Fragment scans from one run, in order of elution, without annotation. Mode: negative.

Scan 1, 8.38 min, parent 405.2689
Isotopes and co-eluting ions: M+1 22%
126.904: 18; 389.254: 100; 405.269: 61

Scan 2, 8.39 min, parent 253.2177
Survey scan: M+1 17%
122.071: 7; 253.218: 100

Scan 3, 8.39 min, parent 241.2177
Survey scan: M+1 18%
241.218: 100

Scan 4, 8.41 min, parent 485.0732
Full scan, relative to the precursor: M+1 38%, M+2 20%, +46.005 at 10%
126.906: 100; 227.047: 22; 400.868: 28; 407.029: 83

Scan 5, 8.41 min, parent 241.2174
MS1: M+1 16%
241.219: 100

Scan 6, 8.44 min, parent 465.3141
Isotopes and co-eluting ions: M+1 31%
246.195: 14; 389.257: 11; 407.264: 100; 465.315: 65

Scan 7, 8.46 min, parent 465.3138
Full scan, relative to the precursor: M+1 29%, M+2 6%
209.148: 17; 389.253: 46; 405.289: 19; 407.266: 100; 463.257: 11; 465.313: 70

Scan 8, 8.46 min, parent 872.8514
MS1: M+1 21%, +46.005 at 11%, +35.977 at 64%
126.905: 100

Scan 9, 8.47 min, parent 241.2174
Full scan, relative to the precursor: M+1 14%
241.217: 100

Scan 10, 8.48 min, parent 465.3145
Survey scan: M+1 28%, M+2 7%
389.252: 38; 405.291: 9; 407.265: 100; 465.315: 27

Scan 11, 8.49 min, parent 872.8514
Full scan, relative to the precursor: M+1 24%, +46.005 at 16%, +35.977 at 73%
126.905: 100

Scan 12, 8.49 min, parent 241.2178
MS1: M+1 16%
241.217: 100

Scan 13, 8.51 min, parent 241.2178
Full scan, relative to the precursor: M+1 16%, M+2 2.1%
241.218: 100

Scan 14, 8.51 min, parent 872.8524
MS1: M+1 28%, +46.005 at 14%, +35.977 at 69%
126.905: 100

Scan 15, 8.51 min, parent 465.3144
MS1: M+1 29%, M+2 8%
126.904: 13; 389.259: 45; 407.266: 100; 408.265: 11; 465.315: 28

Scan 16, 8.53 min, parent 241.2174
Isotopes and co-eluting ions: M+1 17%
112.986: 12; 241.217: 100

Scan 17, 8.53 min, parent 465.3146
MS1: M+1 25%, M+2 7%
389.256: 59; 407.265: 100; 408.275: 16; 465.318: 55

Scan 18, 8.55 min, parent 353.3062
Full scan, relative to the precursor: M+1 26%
335.300: 10; 353.306: 100

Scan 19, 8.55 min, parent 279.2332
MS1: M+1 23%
279.231: 100

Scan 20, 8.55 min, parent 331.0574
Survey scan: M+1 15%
126.905: 94; 329.291: 100; 331.057: 60

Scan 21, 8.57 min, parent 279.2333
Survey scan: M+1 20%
279.234: 100

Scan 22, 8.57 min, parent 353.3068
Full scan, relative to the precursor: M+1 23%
353.305: 100

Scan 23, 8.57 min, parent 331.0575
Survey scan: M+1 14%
126.905: 100; 329.288: 99; 331.055: 36

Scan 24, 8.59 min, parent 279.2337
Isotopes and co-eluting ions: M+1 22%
279.235: 100

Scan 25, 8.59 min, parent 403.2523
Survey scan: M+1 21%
403.253: 100

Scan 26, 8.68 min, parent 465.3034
389.256: 48; 405.290: 14; 407.265: 100; 465.307: 66

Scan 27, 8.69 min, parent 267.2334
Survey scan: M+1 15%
266.780: 81; 267.231: 100

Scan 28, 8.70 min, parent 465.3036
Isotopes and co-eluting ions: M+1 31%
126.904: 7; 389.255: 38; 407.266: 100; 465.303: 48

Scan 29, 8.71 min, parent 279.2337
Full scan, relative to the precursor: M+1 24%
238.588: 15; 279.234: 100

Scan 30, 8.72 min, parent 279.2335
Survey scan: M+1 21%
172.841: 42; 279.233: 100

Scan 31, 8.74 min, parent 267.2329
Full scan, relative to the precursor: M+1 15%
267.234: 100

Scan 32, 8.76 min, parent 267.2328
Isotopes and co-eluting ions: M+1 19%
267.232: 100

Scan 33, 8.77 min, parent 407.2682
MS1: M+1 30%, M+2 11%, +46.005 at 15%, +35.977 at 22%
152.968: 11; 389.256: 100; 390.258: 36; 407.267: 41

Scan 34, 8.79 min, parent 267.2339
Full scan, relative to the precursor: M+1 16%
145.850: 23; 267.234: 100

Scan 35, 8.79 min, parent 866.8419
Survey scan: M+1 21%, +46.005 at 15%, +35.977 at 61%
126.905: 100

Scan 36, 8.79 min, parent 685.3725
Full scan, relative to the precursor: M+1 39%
126.905: 100; 641.382: 40; 685.373: 37

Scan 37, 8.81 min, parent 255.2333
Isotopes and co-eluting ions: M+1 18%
255.234: 100

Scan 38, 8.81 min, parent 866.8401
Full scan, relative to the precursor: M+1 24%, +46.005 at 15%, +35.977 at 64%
126.905: 100

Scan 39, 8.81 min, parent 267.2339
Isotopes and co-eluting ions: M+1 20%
206.161: 45; 267.234: 100

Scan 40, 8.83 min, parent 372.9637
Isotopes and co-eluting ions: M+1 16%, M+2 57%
372.825: 75; 372.960: 100

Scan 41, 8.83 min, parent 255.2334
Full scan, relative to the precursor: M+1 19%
255.233: 100

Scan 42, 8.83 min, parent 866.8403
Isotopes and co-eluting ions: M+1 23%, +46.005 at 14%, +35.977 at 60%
126.905: 100

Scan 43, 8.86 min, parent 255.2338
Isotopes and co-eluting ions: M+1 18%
255.235: 100

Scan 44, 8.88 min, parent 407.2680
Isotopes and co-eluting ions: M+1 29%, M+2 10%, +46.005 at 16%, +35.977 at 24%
152.968: 12; 389.255: 100; 390.260: 40; 407.263: 45

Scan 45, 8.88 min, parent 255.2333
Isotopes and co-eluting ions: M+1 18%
255.235: 100

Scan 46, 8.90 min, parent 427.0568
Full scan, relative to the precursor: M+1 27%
126.905: 100; 427.057: 47

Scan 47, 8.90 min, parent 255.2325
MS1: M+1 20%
255.218: 20; 255.234: 100

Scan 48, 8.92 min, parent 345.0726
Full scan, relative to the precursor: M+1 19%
126.905: 100; 345.072: 34

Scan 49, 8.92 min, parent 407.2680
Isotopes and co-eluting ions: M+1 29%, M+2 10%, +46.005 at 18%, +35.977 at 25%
190.954: 10; 389.255: 100; 390.255: 33; 407.268: 31

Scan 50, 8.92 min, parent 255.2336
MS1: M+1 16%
255.233: 100

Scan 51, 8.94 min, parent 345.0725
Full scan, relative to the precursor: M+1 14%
126.905: 100; 327.272: 9; 345.073: 25

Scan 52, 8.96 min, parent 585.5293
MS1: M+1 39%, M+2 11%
126.906: 3; 255.233: 100; 256.237: 15

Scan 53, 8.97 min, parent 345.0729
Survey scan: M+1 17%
126.905: 100; 345.073: 23

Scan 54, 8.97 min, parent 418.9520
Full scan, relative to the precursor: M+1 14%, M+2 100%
126.905: 21; 255.234: 100; 256.236: 37

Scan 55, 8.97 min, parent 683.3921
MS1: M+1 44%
126.905: 100; 333.074: 19; 364.628: 20; 683.390: 100

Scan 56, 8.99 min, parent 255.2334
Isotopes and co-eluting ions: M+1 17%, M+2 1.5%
237.217: 1; 255.234: 100

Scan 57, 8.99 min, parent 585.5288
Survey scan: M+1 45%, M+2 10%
126.904: 3; 255.233: 100; 256.236: 16

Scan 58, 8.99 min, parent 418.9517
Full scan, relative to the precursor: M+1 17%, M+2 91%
126.904: 31; 255.233: 100; 256.233: 36; 365.170: 17

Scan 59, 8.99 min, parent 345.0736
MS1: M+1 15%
126.905: 100; 345.076: 14

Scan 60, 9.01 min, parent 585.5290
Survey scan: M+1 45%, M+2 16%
126.905: 3; 255.233: 100; 256.236: 14

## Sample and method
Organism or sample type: Asparagopsis taxiformis
Acquired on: Bruker timsTOF
Preparation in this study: Freeze-dried biomass extracted with DCM:MeOH 2:1, fractionated by VLC (B', D', F', H', I'); Kinetex C18 reversed phase, water/acetonitrile with formic acid gradient, timsTOF Pro 2, negative ESI, DDA.
Study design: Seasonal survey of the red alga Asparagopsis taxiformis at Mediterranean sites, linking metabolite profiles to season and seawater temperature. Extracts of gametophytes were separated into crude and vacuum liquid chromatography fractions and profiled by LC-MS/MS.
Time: Winter
Sampling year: 2023
Material: gametophyte thalli
Sample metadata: month: 2
Title: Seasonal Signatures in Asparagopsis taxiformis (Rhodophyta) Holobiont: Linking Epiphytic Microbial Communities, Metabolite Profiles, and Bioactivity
